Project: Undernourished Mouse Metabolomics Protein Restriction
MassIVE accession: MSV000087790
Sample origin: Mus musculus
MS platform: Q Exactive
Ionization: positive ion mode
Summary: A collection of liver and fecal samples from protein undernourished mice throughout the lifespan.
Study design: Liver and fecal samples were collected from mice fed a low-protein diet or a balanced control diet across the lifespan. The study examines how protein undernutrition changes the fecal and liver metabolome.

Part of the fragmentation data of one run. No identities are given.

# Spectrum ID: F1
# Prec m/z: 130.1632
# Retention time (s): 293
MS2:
(57.0719,9)
(74.0260,11)
(74.0987,13)
(78.0012,4)
(84.0470,3)
(84.0833,3)
(85.0674,2)
(87.0068,12)
(88.0785,2)
(88.1147,52)
(100.9415,2)
(113.9670,4)
(130.1630,100)

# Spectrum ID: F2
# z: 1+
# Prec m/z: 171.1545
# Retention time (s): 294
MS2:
(55.0563,22)
(55.0584,3)
(69.0720,3)
(72.0467,100)
(81.0727,3)
(83.0881,30)
(89.0737,80)
(89.9428,10)
(100.1153,6)
(111.0840,12)
(125.1000,8)
(125.9646,5)
(130.9169,3)
(130.9704,7)
(132.0851,3)
(148.9813,16)
(171.1546,92)

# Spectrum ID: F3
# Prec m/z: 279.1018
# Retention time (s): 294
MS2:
(57.0719,3)
(59.9536,2)
(71.9896,2)
(121.0326,3)
(124.0907,4)
(149.0281,58)
(173.0569,7)
(201.0526,28)
(219.0637,37)
(279.1020,100)

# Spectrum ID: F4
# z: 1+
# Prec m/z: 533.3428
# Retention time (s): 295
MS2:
(81.0723,6)
(93.0728,7)
(95.0885,8)
(105.0732,7)
(107.0889,6)
(108.0149,8)
(119.0893,7)
(121.1051,5)
(126.0259,100)
(131.0896,5)
(133.1055,7)
(145.1057,8)
(147.1214,9)
(157.1064,6)
(159.1218,12)
(161.1375,9)
(208.0700,5)
(319.2519,7)
(337.2625,17)
(355.2744,9)
(462.2816,43)
(480.2924,75)

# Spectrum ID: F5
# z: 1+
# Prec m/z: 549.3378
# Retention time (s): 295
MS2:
(81.0722,13)
(93.0729,15)
(95.0886,13)
(105.0732,14)
(107.0890,9)
(119.0893,10)
(126.0259,100)
(147.1216,10)
(157.1060,11)
(159.1221,16)
(169.1059,9)
(171.1212,9)
(183.1228,9)
(197.1376,11)
(211.1546,9)
(227.1511,10)
(335.2463,34)
(353.2569,14)
(460.2670,44)
(478.2773,57)
(496.2886,94)
(514.2973,12)

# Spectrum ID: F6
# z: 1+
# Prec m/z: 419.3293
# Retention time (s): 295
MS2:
(57.0719,53)
(71.0877,100)
(81.0907,5)
(85.1037,57)
(127.1521,11)
(131.9557,4)
(139.8761,4)
(149.0278,90)
(196.9362,4)

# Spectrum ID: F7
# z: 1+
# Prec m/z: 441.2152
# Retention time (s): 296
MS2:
(89.0412,5)
(117.0370,21)
(145.0328,60)
(149.0644,5)
(177.0599,100)
(248.1339,4)
(265.1624,33)
(291.1423,4)
(441.2150,6)

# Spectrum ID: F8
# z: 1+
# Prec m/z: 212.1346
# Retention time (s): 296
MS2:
(55.0562,64)
(69.0355,5)
(69.0721,5)
(83.0880,99)
(97.1041,7)
(124.1159,11)
(126.0952,100)
(138.1318,19)
(152.1116,9)
(166.1275,6)
(194.1232,37)
(212.1344,55)

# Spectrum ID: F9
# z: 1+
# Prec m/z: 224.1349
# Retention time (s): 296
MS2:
(53.0405,2)
(58.0671,15)
(60.0829,8)
(77.0407,4)
(79.0566,21)
(87.9459,1)
(91.0569,16)
(93.0727,67)
(95.0521,6)
(98.9873,2)
(103.0572,3)
(105.0481,3)
(106.0669,1)
(113.9673,4)
(119.0529,9)
(121.0685,21)
(124.0792,2)
(141.9626,2)
(159.9741,3)
(165.0596,41)
(200.9788,4)
(224.1348,100)

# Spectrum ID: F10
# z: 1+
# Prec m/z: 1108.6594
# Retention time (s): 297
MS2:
(55.0562,3)
(83.0881,2)
(136.0800,10)
(164.0756,18)
(180.1068,7)
(211.1295,10)
(212.1373,8)
(225.1454,9)
(270.1453,5)
(271.1522,8)
(283.1529,6)
(285.1681,32)
(343.1754,55)
(344.1828,100)
(345.1813,3)
(435.6820,3)
(468.2603,6)
(469.2712,5)
(593.3503,94)
(594.3527,3)
(603.0475,2)
(961.5090,3)

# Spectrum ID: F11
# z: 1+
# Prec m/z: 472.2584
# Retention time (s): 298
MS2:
(108.0476,6)
(120.0844,4)
(121.0923,2)
(124.0795,10)
(138.0956,7)
(168.0704,6)
(180.1073,100)
(303.1794,25)
(347.1703,26)
(472.2591,9)

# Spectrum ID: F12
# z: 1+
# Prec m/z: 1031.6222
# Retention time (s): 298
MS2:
(81.0723,9)
(93.0728,7)
(95.0883,8)
(105.0732,9)
(107.0888,9)
(108.0146,8)
(119.0892,9)
(126.0258,100)
(133.1052,9)
(145.1058,8)
(147.1212,9)
(159.1217,14)
(161.1374,11)
(199.1541,8)
(208.0699,7)
(213.1699,6)
(319.2517,6)
(337.2621,17)
(355.2735,7)
(462.2808,42)
(480.2922,85)
(498.3033,13)

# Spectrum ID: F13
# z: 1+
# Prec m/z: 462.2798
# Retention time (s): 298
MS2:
(67.0563,9)
(81.0723,16)
(93.0727,11)
(95.0882,10)
(105.0731,15)
(119.0891,12)
(126.0258,67)
(131.0897,15)
(133.1052,15)
(143.0899,9)
(145.1052,15)
(147.1212,12)
(157.1055,15)
(159.1221,18)
(161.1372,13)
(185.1379,9)
(199.1543,19)
(208.0693,16)
(213.1701,14)
(319.2517,17)
(337.2618,34)
(462.2809,100)

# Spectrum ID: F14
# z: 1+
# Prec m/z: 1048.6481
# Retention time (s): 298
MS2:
(67.0564,7)
(81.0725,6)
(93.0726,10)
(95.0882,11)
(105.0734,7)
(107.0887,8)
(108.0149,8)
(119.0893,10)
(121.1045,7)
(126.0260,100)
(145.1056,11)
(147.1217,8)
(159.1217,17)
(161.1369,10)
(171.1221,8)
(213.1698,7)
(319.2502,10)
(337.2629,15)
(462.2817,24)
(480.2922,77)
(498.3032,16)
(516.3138,14)

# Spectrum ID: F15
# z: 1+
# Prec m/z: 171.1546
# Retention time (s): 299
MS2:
(55.0561,14)
(69.0722,4)
(71.0690,3)
(72.0466,94)
(83.0517,3)
(83.0881,25)
(89.0736,70)
(89.9427,4)
(93.0725,5)
(98.9426,3)
(100.1150,6)
(107.0889,3)
(111.0842,10)
(118.0207,3)
(125.1002,6)
(130.9702,6)
(148.9819,9)
(153.0957,3)
(171.1545,100)

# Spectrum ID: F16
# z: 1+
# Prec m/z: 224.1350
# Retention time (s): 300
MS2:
(58.0671,13)
(60.0827,9)
(77.0408,3)
(79.0566,19)
(91.0569,21)
(93.0727,67)
(95.0519,5)
(103.0575,3)
(105.0479,4)
(113.9668,3)
(119.0529,10)
(121.0686,25)
(124.0795,4)
(141.9632,2)
(159.9736,2)
(165.0596,37)
(200.9779,2)
(224.1349,100)

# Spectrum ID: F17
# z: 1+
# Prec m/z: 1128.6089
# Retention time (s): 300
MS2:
(81.0723,12)
(105.0731,14)
(107.0889,13)
(119.0893,15)
(126.0259,89)
(145.1055,15)
(157.1057,11)
(159.1216,20)
(185.1386,17)
(199.1549,19)
(208.0705,18)
(209.1387,37)
(213.1701,20)
(227.1493,19)
(227.1863,16)
(319.2522,35)
(337.2624,57)
(462.2819,100)
(480.2922,46)
(498.3018,60)
(516.3131,24)
(533.3434,17)

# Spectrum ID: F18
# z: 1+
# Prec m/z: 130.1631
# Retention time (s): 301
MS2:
(57.0718,6)
(71.0513,2)
(74.0260,11)
(74.0987,9)
(78.0011,6)
(84.0470,3)
(84.0833,6)
(85.0677,2)
(87.0067,27)
(88.1148,43)
(113.9670,4)
(130.1630,100)

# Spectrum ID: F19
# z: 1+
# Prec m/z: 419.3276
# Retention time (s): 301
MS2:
(57.0719,52)
(57.9258,4)
(71.0877,100)
(85.1037,55)
(97.0672,5)
(104.0621,4)
(114.1469,4)
(121.1061,5)
(127.1520,8)
(149.0281,73)
(201.2205,4)

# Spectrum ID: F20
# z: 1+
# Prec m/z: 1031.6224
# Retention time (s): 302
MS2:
(81.0723,8)
(93.0727,7)
(95.0884,7)
(105.0731,10)
(107.0887,7)
(108.0146,9)
(119.0892,7)
(121.1049,6)
(126.0258,100)
(133.1052,7)
(145.1055,7)
(147.1212,9)
(157.1061,6)
(159.1217,15)
(161.1373,10)
(199.1540,7)
(319.2513,6)
(337.2624,12)
(355.2728,6)
(462.2809,27)
(480.2919,74)
(498.3032,8)

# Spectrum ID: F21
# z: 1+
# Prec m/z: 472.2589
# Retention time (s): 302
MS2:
(108.0477,6)
(120.0844,4)
(121.0920,2)
(124.0795,9)
(138.0955,6)
(162.0956,2)
(168.0706,7)
(180.1074,100)
(303.1795,21)
(347.1706,30)
(472.2581,8)

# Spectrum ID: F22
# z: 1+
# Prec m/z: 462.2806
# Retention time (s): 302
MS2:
(81.0722,21)
(105.0730,29)
(109.1047,14)
(119.0892,22)
(121.1049,12)
(126.0258,100)
(131.0896,15)
(133.1056,21)
(143.0901,13)
(145.1055,25)
(147.1214,18)
(157.1059,14)
(159.1221,34)
(161.1376,30)
(175.1531,13)
(185.1392,18)
(199.1548,18)
(208.0706,15)
(213.1700,19)
(319.2509,20)
(337.2631,33)
(462.2804,88)

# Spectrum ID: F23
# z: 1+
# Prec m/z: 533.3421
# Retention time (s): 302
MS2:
(81.0723,7)
(93.0727,6)
(95.0884,9)
(105.0731,9)
(107.0888,7)
(108.0146,8)
(119.0891,8)
(121.1050,6)
(126.0258,100)
(133.1051,7)
(145.1056,7)
(147.1214,8)
(159.1218,15)
(161.1375,8)
(173.1378,6)
(185.1379,6)
(319.2515,7)
(337.2625,14)
(355.2733,9)
(462.2813,32)
(480.2921,72)
(498.3040,7)

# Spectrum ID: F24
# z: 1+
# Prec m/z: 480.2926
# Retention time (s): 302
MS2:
(67.0563,6)
(81.0723,9)
(93.0727,7)
(95.0884,7)
(105.0731,9)
(107.0888,8)
(108.0147,6)
(119.0892,9)
(126.0258,100)
(131.0894,5)
(133.1054,7)
(143.0898,5)
(145.1055,8)
(147.1213,10)
(157.1061,5)
(159.1216,12)
(161.1374,9)
(319.2519,8)
(337.2625,17)
(355.2732,8)
(462.2809,26)
(480.2918,18)

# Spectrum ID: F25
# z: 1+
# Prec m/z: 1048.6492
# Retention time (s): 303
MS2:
(81.0722,5)
(93.0727,7)
(95.0884,7)
(105.0731,8)
(107.0888,6)
(108.0147,7)
(119.0891,7)
(126.0258,100)
(133.1052,6)
(145.1056,6)
(147.1213,7)
(157.1061,5)
(159.1217,15)
(161.1372,11)
(199.1544,6)
(208.0705,5)
(319.2509,7)
(337.2624,13)
(355.2734,7)
(462.2813,24)
(480.2918,79)
(498.3033,15)

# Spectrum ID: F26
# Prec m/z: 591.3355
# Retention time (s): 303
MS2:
(136.0800,16)
(164.0756,15)
(180.1070,5)
(211.1304,7)
(225.1453,7)
(240.1702,3)
(269.1368,3)
(283.1524,5)
(299.1497,5)
(299.1841,47)
(343.1754,100)
(466.2461,7)
(467.2556,4)
(591.3351,54)

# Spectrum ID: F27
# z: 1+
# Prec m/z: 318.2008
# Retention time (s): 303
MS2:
(55.0562,6)
(57.0355,11)
(59.0512,6)
(69.0719,7)
(73.0668,7)
(79.0566,6)
(95.0885,15)
(97.0678,45)
(99.0471,100)
(101.0630,14)
(105.0731,6)
(109.0683,5)
(111.0475,10)
(113.0629,5)
(115.0789,17)
(121.1046,6)
(123.0842,8)
(125.0635,6)
(145.0537,5)
(157.0907,51)
(283.1609,9)
(318.2003,18)

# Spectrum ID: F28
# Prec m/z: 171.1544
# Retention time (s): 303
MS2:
(55.0562,26)
(69.0720,5)
(70.0354,3)
(72.0466,89)
(82.9444,4)
(83.0879,32)
(89.0735,86)
(89.9426,5)
(100.1150,5)
(107.0888,6)
(111.0836,12)
(125.1000,8)
(130.9708,8)
(148.9818,12)
(154.9179,4)
(171.1543,100)

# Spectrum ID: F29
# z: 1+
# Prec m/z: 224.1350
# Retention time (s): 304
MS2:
(58.0672,16)
(60.0828,10)
(77.0409,2)
(79.0566,23)
(91.0570,21)
(93.0727,72)
(95.0520,5)
(103.0575,2)
(105.0477,5)
(113.9669,2)
(116.8742,2)
(119.0530,9)
(121.0685,25)
(124.0795,2)
(146.1200,2)
(165.0597,39)
(224.1349,100)

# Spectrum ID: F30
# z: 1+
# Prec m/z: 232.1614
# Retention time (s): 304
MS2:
(55.0562,5)
(57.0356,7)
(59.0511,5)
(67.0563,3)
(69.0722,3)
(79.0567,9)
(95.0885,18)
(97.0678,100)
(99.0469,26)
(101.0627,14)
(109.1047,5)
(115.0789,5)
(123.0842,15)
(125.0636,6)
(137.1004,10)
(157.0912,5)
(187.1059,3)
(215.1347,5)

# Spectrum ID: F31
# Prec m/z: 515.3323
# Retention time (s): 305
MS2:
(81.0724,9)
(93.0728,7)
(95.0883,13)
(105.0732,10)
(107.0887,11)
(119.0893,12)
(121.1051,7)
(126.0258,100)
(133.1051,10)
(143.0902,7)
(145.1057,7)
(147.1213,8)
(159.1217,13)
(161.1374,10)
(171.1219,7)
(185.1386,6)
(199.1542,9)
(337.2630,18)
(355.2737,8)
(462.2799,32)
(480.2917,43)
(498.3018,12)

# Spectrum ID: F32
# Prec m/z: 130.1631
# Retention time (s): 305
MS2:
(50.9705,1)
(57.0719,9)
(74.0259,10)
(74.0986,9)
(78.0011,6)
(84.0468,3)
(84.0835,4)
(86.0989,2)
(87.0068,16)
(88.1148,50)
(89.9426,2)
(94.0508,2)
(113.9673,5)
(130.1631,100)

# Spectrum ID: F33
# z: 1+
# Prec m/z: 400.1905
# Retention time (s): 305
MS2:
(69.0720,12)
(79.0567,3)
(81.0724,6)
(91.0567,4)
(108.0147,4)
(109.0682,6)
(111.1203,3)
(121.0684,5)
(126.0258,100)
(137.0639,52)
(139.1159,5)
(149.1006,5)
(163.0802,13)
(177.0965,55)
(189.0968,7)
(191.1125,5)
(201.0957,3)
(257.1614,7)
(264.1346,11)
(275.1725,22)
(347.2315,5)
(400.1875,12)

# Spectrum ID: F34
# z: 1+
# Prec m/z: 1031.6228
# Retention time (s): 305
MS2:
(81.0723,6)
(93.0727,6)
(95.0884,7)
(105.0731,8)
(107.0888,6)
(108.0147,8)
(119.0892,7)
(121.1048,6)
(126.0258,100)
(133.1052,8)
(145.1057,6)
(147.1213,9)
(159.1216,13)
(161.1373,10)
(173.1376,5)
(199.1540,6)
(319.2511,6)
(337.2618,13)
(355.2738,6)
(462.2809,33)
(480.2918,87)
(498.3031,10)

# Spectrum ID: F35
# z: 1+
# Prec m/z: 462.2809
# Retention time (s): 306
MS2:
(81.0724,15)
(93.0727,17)
(95.0883,25)
(97.0679,20)
(105.0730,26)
(107.0887,17)
(119.0893,16)
(126.0259,90)
(143.0898,14)
(145.1053,14)
(147.1213,22)
(157.1055,14)
(159.1214,27)
(161.1371,30)
(173.1379,14)
(185.1382,15)
(199.1536,18)
(208.0702,17)
(213.1700,15)
(319.2513,24)
(337.2630,29)
(462.2817,100)

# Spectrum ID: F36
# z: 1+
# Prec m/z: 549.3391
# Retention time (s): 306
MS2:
(81.0722,14)
(93.0727,10)
(95.0882,10)
(119.0891,9)
(126.0258,98)
(145.1055,9)
(157.1063,12)
(159.1221,9)
(183.1222,10)
(185.1373,11)
(197.1384,17)
(208.0699,17)
(209.1391,11)
(211.1544,8)
(227.1501,11)
(335.2460,28)
(353.2586,13)
(460.2664,32)
(478.2757,100)
(496.2871,39)
(514.2979,19)
(532.3071,10)

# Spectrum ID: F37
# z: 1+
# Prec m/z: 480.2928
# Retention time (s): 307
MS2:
(67.0563,5)
(81.0723,9)
(85.0674,6)
(93.0727,6)
(95.0884,8)
(105.0732,11)
(107.0888,8)
(108.0147,8)
(119.0892,10)
(126.0259,100)
(131.0897,6)
(133.1052,7)
(145.1057,8)
(147.1215,11)
(159.1217,13)
(161.1374,10)
(199.1544,6)
(319.2517,8)
(337.2623,20)
(355.2733,11)
(462.2814,26)
(480.2923,16)

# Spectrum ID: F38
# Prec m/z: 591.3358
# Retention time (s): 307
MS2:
(136.0798,19)
(164.0755,18)
(180.1072,5)
(211.1292,9)
(225.1454,7)
(269.1367,2)
(283.1522,6)
(299.1507,2)
(299.1844,23)
(343.1753,100)
(466.2481,7)
(467.2555,5)
(591.3350,54)

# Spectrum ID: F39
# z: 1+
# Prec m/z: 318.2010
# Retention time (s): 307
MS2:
(55.0561,7)
(57.0354,11)
(59.0511,9)
(69.0720,5)
(73.0670,6)
(79.0566,6)
(95.0884,15)
(97.0678,72)
(99.0471,100)
(101.0627,27)
(109.0680,6)
(109.1046,7)
(113.0629,5)
(115.0790,30)
(123.0841,10)
(125.0633,7)
(137.1003,10)
(143.0749,5)
(157.0907,48)
(165.0951,5)
(301.1738,7)
(318.2000,19)

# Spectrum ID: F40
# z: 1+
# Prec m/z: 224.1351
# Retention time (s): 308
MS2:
(53.0404,2)
(58.0671,11)
(60.0827,8)
(77.0408,2)
(79.0567,18)
(91.0571,18)
(93.0727,65)
(95.0520,4)
(103.0567,3)
(105.0480,3)
(113.9671,2)
(119.0529,9)
(121.0686,21)
(124.0795,5)
(155.9806,2)
(165.0596,37)
(224.1348,100)

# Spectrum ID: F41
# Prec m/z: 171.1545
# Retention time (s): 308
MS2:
(55.0562,28)
(72.0465,100)
(79.0569,4)
(83.0880,33)
(89.0736,89)
(89.9423,4)
(107.0885,5)
(111.0471,4)
(111.0837,16)
(125.0998,8)
(143.1328,4)
(148.9815,9)
(163.9075,4)
(171.1544,100)

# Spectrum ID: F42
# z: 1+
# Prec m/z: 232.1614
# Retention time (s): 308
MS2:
(55.0561,4)
(57.0356,4)
(59.0511,6)
(67.0565,5)
(69.0722,7)
(73.0671,5)
(76.9429,4)
(79.0568,7)
(95.0883,22)
(97.0678,100)
(99.0470,22)
(101.0627,14)
(115.0789,5)
(123.0842,12)
(137.1005,15)
(139.1287,4)
(169.0908,4)
(174.1326,4)
(215.1352,7)

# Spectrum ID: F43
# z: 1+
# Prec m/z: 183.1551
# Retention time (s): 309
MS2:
(55.0562,3)
(56.9442,3)
(57.0719,17)
(72.0830,100)
(72.9393,2)
(85.0675,2)
(97.9718,2)
(100.0788,3)
(113.9673,12)
(123.0842,5)
(131.9786,2)
(141.9634,2)
(156.1432,7)
(159.9741,2)

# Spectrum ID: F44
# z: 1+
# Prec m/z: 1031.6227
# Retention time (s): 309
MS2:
(81.0723,7)
(93.0727,5)
(95.0883,6)
(105.0731,6)
(107.0888,6)
(108.0148,7)
(119.0893,7)
(121.1048,5)
(126.0259,100)
(133.1054,8)
(145.1057,8)
(147.1217,9)
(159.1218,12)
(161.1372,9)
(173.1381,5)
(199.1543,6)
(319.2522,7)
(337.2629,13)
(355.2737,7)
(462.2818,33)
(480.2924,76)
(498.2999,12)

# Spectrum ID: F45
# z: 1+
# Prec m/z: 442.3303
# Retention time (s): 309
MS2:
(70.0672,11)
(81.0723,13)
(91.0570,7)
(93.0727,12)
(95.0884,17)
(105.0729,13)
(107.0887,10)
(119.0891,10)
(131.0894,8)
(133.1049,8)
(143.0898,10)
(145.1052,10)
(147.1210,7)
(157.1061,15)
(159.1221,9)
(169.1066,7)
(211.1537,7)
(317.2359,8)
(335.2472,17)
(353.2580,57)
(371.2688,100)
(389.2789,37)

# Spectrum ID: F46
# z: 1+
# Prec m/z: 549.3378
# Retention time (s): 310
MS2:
(81.0724,8)
(93.0728,7)
(95.0884,6)
(105.0730,8)
(107.0889,9)
(119.0893,8)
(126.0258,54)
(145.1056,9)
(157.1060,6)
(159.1218,10)
(171.1221,10)
(173.1377,6)
(197.1387,12)
(199.1542,10)
(213.1704,8)
(253.2024,11)
(307.2513,15)
(335.2474,8)
(460.2649,7)
(478.2764,100)
(496.2874,22)
(514.2981,11)

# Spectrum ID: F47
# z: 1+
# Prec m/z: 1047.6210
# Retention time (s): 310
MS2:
(93.0727,10)
(95.0882,11)
(105.0733,9)
(107.0889,13)
(108.0145,9)
(119.0895,9)
(126.0258,81)
(133.1051,13)
(145.1055,12)
(157.1062,12)
(159.1218,19)
(171.1219,20)
(183.1230,9)
(197.1381,15)
(199.1535,10)
(213.1706,11)
(307.2521,22)
(335.2470,12)
(478.2766,100)
(480.2951,16)
(496.2867,31)
(514.2994,23)

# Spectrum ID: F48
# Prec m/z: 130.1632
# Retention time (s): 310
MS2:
(57.0694,2)
(57.0718,10)
(74.0260,11)
(74.0987,10)
(78.0013,2)
(84.0833,2)
(85.0675,3)
(87.0067,11)
(88.1148,51)
(113.9670,3)
(130.1631,100)

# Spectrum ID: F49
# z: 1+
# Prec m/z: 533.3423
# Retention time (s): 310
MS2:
(81.0724,8)
(93.0727,7)
(95.0885,8)
(105.0731,8)
(107.0888,7)
(108.0146,6)
(119.0892,8)
(126.0258,100)
(133.1052,7)
(145.1057,8)
(147.1212,9)
(159.1216,15)
(161.1375,8)
(173.1376,6)
(199.1542,6)
(213.1699,6)
(319.2514,7)
(337.2623,15)
(355.2730,7)
(462.2812,32)
(480.2921,69)
(498.3027,8)

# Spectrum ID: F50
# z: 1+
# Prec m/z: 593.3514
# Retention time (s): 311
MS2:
(55.0561,2)
(83.0880,5)
(120.0844,4)
(121.0924,3)
(136.0798,12)
(164.0755,13)
(180.1074,5)
(211.1293,18)
(212.1363,9)
(225.1448,11)
(226.1517,2)
(269.1370,6)
(270.1431,7)
(271.1516,10)
(283.1515,7)
(285.1679,37)
(343.1750,53)
(344.1829,100)
(345.1849,4)
(468.2613,14)
(469.2731,12)
(593.3502,79)

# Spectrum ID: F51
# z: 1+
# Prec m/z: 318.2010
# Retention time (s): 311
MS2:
(55.0563,6)
(57.0355,9)
(59.0511,14)
(69.0720,14)
(73.0672,6)
(81.0723,10)
(95.0885,17)
(97.0678,100)
(99.0471,71)
(101.0629,46)
(109.0682,11)
(109.1045,7)
(111.0479,7)
(113.0632,10)
(115.0788,33)
(123.0841,20)
(125.0636,12)
(137.1004,15)
(155.1112,10)
(157.0908,25)
(301.1730,12)
(318.1996,12)

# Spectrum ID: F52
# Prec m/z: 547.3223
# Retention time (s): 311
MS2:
(79.0564,4)
(81.0722,6)
(93.0729,10)
(95.0884,12)
(105.0731,8)
(107.0889,13)
(108.0146,6)
(109.1050,5)
(119.0892,9)
(121.1049,9)
(126.0258,51)
(133.1055,6)
(135.1210,5)
(145.1054,8)
(159.1216,8)
(175.1176,4)
(323.2458,5)
(369.2535,5)
(387.2638,42)
(476.2605,6)
(494.2694,7)
(512.2825,100)

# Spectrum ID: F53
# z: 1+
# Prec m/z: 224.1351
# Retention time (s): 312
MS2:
(53.0405,2)
(58.0671,15)
(60.0829,8)
(77.0407,2)
(79.0566,21)
(91.0569,17)
(93.0727,65)
(95.0519,4)
(103.0575,1)
(105.0480,3)
(113.9674,3)
(119.0526,8)
(121.0685,21)
(124.0793,5)
(141.9630,3)
(155.9791,3)
(159.9745,2)
(165.0597,36)
(200.9776,2)
(224.1348,100)

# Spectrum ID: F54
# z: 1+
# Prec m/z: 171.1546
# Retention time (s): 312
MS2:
(55.0562,27)
(72.0466,95)
(79.0565,5)
(83.0880,26)
(89.0737,79)
(89.9424,4)
(93.0726,4)
(100.1153,5)
(108.8532,3)
(111.0838,11)
(125.0999,8)
(130.9701,6)
(148.9817,10)
(171.1545,100)

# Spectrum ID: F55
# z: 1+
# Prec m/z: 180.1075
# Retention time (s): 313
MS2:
(106.0684,2)
(107.0764,3)
(108.0839,1)
(120.0845,31)
(121.0923,23)
(134.1008,1)
(138.0954,2)
(162.0963,8)
(180.1074,100)

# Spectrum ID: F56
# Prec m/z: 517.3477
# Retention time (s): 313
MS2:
(67.0563,6)
(81.0723,12)
(93.0727,11)
(95.0884,11)
(105.0731,11)
(107.0889,10)
(108.0146,7)
(119.0892,12)
(126.0258,100)
(133.1052,10)
(135.1209,7)
(145.1059,7)
(147.1215,11)
(159.1218,12)
(161.1373,12)
(208.0704,7)
(338.2665,10)
(462.2815,9)
(463.2848,21)
(464.2966,44)
(480.2919,7)
(481.2955,17)

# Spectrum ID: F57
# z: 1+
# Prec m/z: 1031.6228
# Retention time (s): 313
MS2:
(81.0721,7)
(93.0727,6)
(95.0884,7)
(105.0730,11)
(107.0887,8)
(119.0893,7)
(121.1047,7)
(126.0258,100)
(133.1055,12)
(145.1053,8)
(147.1216,7)
(159.1219,13)
(161.1376,13)
(177.1329,6)
(199.1541,6)
(213.1694,6)
(319.2521,6)
(337.2622,14)
(355.2734,6)
(462.2808,34)
(480.2924,82)
(498.3036,12)

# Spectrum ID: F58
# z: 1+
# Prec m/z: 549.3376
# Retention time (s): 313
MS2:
(81.0724,8)
(93.0728,8)
(95.0884,9)
(105.0732,9)
(107.0887,9)
(119.0894,8)
(126.0258,57)
(145.1056,12)
(157.1061,8)
(159.1217,12)
(171.1221,12)
(185.1379,7)
(197.1387,15)
(199.1545,11)
(213.1702,10)
(253.2028,13)
(307.2509,12)
(335.2472,9)
(460.2652,12)
(478.2767,100)
(496.2881,22)
(514.2990,15)

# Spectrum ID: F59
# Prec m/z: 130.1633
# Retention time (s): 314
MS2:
(57.0718,8)
(74.0259,7)
(74.0986,14)
(78.0011,3)
(84.0832,4)
(85.0676,2)
(86.0989,2)
(87.0068,14)
(88.1147,51)
(125.8561,2)
(130.1631,100)

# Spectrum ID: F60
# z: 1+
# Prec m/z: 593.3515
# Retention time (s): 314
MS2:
(55.0561,3)
(83.0880,3)
(120.0843,2)
(121.0924,3)
(136.0799,11)
(164.0754,11)
(180.1076,6)
(211.1294,14)
(212.1374,8)
(225.1456,9)
(269.1370,4)
(270.1444,7)
(271.1524,10)
(283.1523,3)
(285.1683,34)
(343.1753,52)
(344.1829,100)
(345.1830,4)
(468.2634,10)
(469.2738,7)
(593.3506,72)

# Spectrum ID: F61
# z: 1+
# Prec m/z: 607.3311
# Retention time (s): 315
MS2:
(96.0836,3)
(120.0845,4)
(121.0924,3)
(124.0795,20)
(138.0952,7)
(164.0754,4)
(180.1074,100)
(301.1634,2)
(303.1793,37)
(317.1583,4)
(482.2443,5)

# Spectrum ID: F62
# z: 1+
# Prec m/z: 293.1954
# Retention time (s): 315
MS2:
(55.0561,6)
(69.0972,2)
(81.0723,3)
(83.0880,9)
(108.0841,75)
(122.1003,4)
(126.0953,7)
(150.0959,16)
(168.1071,100)
(172.0041,3)
(275.1825,7)
(293.1942,12)

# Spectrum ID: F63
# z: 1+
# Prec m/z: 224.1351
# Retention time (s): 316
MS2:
(53.0405,2)
(58.0671,14)
(60.0829,9)
(77.0411,2)
(79.0566,24)
(91.0571,19)
(93.0728,66)
(95.0520,3)
(103.0576,3)
(105.0480,4)
(113.9673,4)
(119.0527,9)
(121.0687,26)
(124.0800,3)
(141.9640,1)
(155.9795,2)
(159.9731,2)
(165.0598,40)
(177.9629,1)
(200.9782,2)
(213.0458,1)
(224.1350,100)
